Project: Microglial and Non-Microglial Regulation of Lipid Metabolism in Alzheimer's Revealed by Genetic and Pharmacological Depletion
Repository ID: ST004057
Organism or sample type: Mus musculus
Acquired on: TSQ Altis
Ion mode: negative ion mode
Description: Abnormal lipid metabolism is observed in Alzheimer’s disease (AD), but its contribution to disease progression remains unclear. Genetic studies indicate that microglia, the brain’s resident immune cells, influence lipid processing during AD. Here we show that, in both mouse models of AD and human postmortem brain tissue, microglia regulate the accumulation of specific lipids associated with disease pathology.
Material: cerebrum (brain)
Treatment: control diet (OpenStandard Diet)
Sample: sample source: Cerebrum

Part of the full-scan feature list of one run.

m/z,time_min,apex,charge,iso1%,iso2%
949.1,0.60,2.8e4,-,-,-
654.6,0.60,2.7e4,-,-,-
987.2,0.62,3.1e4,-,-,-
682.6,0.62,2.9e4,-,-,-
985.0,0.62,2.6e4,-,-,-
601.5,0.63,4.4e4,-,-,-
912.7,0.63,3.6e4,-,-,-
650.5,0.63,3.6e4,-,-,-
961.5,0.63,2.8e4,-,-,-
945.5,0.63,2.7e4,-,-,-
992.6,0.63,2.3e4,-,-,-
827.2,0.64,6.0e4,-,-,-
845.3,0.64,5.4e4,-,-,-
929.1,0.64,3.5e4,-,-,-
618.4,0.64,3.3e4,-,-,-
997.9,0.64,2.9e4,-,-,-
989.8,0.64,2.8e4,-,-,-
947.2,0.64,2.5e4,1,86,-
645.4,0.66,3.8e4,-,-,-
952.3,0.66,3.8e4,-,-,-
643.4,0.66,3.0e4,-,-,-
682.1,0.66,2.4e4,-,-,-
978.2,0.66,2.1e4,-,-,-
896.0,0.66,1.7e4,-,-,-
950.7,0.67,3.9e4,-,-,-
926.4,0.67,3.6e4,-,-,-
999.4,0.67,3.0e4,-,-,-
931.6,0.67,2.7e4,-,-,-
610.5,0.67,2.2e4,-,-,-
971.3,0.67,2.0e4,-,-,-
997.1,0.67,1.6e4,-,-,-
639.4,0.68,3.9e4,-,-,-
951.1,0.68,3.8e4,-,-,-
612.3,0.68,3.4e4,-,-,-
873.8,0.68,3.3e4,-,-,-
913.3,0.68,2.5e4,-,-,-
956.0,0.68,2.3e4,-,-,-
831.9,0.70,2.8e4,-,-,-
983.5,0.70,2.8e4,-,-,-
872.2,0.70,2.8e4,-,-,-
734.8,0.70,2.1e4,-,-,-
980.3,0.70,2.0e4,-,-,-
969.6,0.71,3.8e4,-,-,-
936.5,0.71,3.1e4,-,-,-
938.7,0.71,2.7e4,-,-,-
920.8,0.71,2.6e4,-,-,-
854.0,0.71,2.6e4,-,-,-
907.9,0.72,5.1e4,-,-,-
612.0,0.72,2.5e4,-,-,-
995.0,0.72,1.8e4,-,-,-
613.1,0.74,5.3e4,-,-,-
982.8,0.74,3.6e4,-,-,-
669.0,0.74,3.1e4,-,-,-
956.7,0.74,2.6e4,-,-,-
919.0,0.74,2.4e4,-,-,-
973.4,0.74,2.1e4,-,-,-
970.8,0.75,4.2e4,-,-,-
986.0,0.75,3.2e4,-,-,-
713.2,0.75,3.2e4,-,-,-
928.3,0.75,2.7e4,-,-,-
930.1,0.75,2.5e4,-,-,-
995.8,0.75,2.3e4,-,-,-
972.2,0.75,2.0e4,-,-,-
787.8,0.76,5.9e4,-,-,-
868.6,0.76,5.0e4,-,-,-
966.8,0.76,4.2e4,-,-,-
911.9,0.76,3.5e4,-,-,-
976.6,0.76,3.2e4,-,-,-
904.2,0.76,2.8e4,-,-,-
953.0,0.76,2.3e4,-,-,-
915.2,0.78,5.6e4,-,-,-
677.4,0.78,3.8e4,-,-,-
937.8,0.78,3.1e4,-,-,-
653.2,0.78,2.8e4,-,-,-
801.9,0.78,2.5e4,-,-,-
924.0,0.79,2.1e4,-,-,-
931.1,0.80,3.4e4,-,-,-
928.7,0.80,3.1e4,-,-,-
666.1,0.80,2.2e4,-,-,-
624.9,0.80,1.7e4,-,-,-
962.0,0.80,1.6e4,-,-,-
645.0,0.82,3.6e4,-,-,-
628.4,0.82,3.0e4,-,-,-
911.2,0.82,2.9e4,-,-,-
897.1,0.82,1.8e4,-,-,-
946.6,0.83,3.4e4,-,-,-
698.7,0.83,3.1e4,-,-,-
855.9,0.83,3.0e4,-,-,-
734.5,0.84,5.0e4,-,-,-
974.7,0.84,3.1e4,-,-,-
666.9,0.84,3.0e4,-,-,-
957.5,0.84,2.8e4,-,-,-
874.5,0.86,5.1e4,-,-,-
949.6,0.86,3.7e4,-,-,-
963.9,0.86,2.9e4,-,-,-
924.9,0.86,1.8e4,-,-,-
936.5,0.87,4.2e4,-,-,-
924.3,0.88,3.9e4,-,-,-
935.6,0.88,3.8e4,-,-,-
974.3,0.88,3.4e4,-,-,-
944.0,0.88,3.3e4,-,-,-
991.6,0.88,3.1e4,-,-,-
919.2,0.88,2.8e4,-,-,-
932.8,0.88,2.0e4,-,-,-
869.4,0.90,4.9e4,-,-,-
958.2,0.90,3.1e4,-,-,-
853.1,0.90,2.9e4,-,-,-
628.7,0.90,2.0e4,-,-,-
879.0,0.91,4.8e4,-,-,-
815.8,0.91,3.9e4,-,-,-
662.8,0.91,2.8e4,-,-,-
680.9,0.91,2.5e4,-,-,-
899.9,0.91,2.2e4,-,-,-
977.7,0.91,2.1e4,-,-,-
969.0,0.91,1.9e4,-,-,-
926.5,0.92,2.6e4,-,-,-
985.8,0.94,3.4e4,-,-,-
946.2,0.95,2.0e4,-,-,-
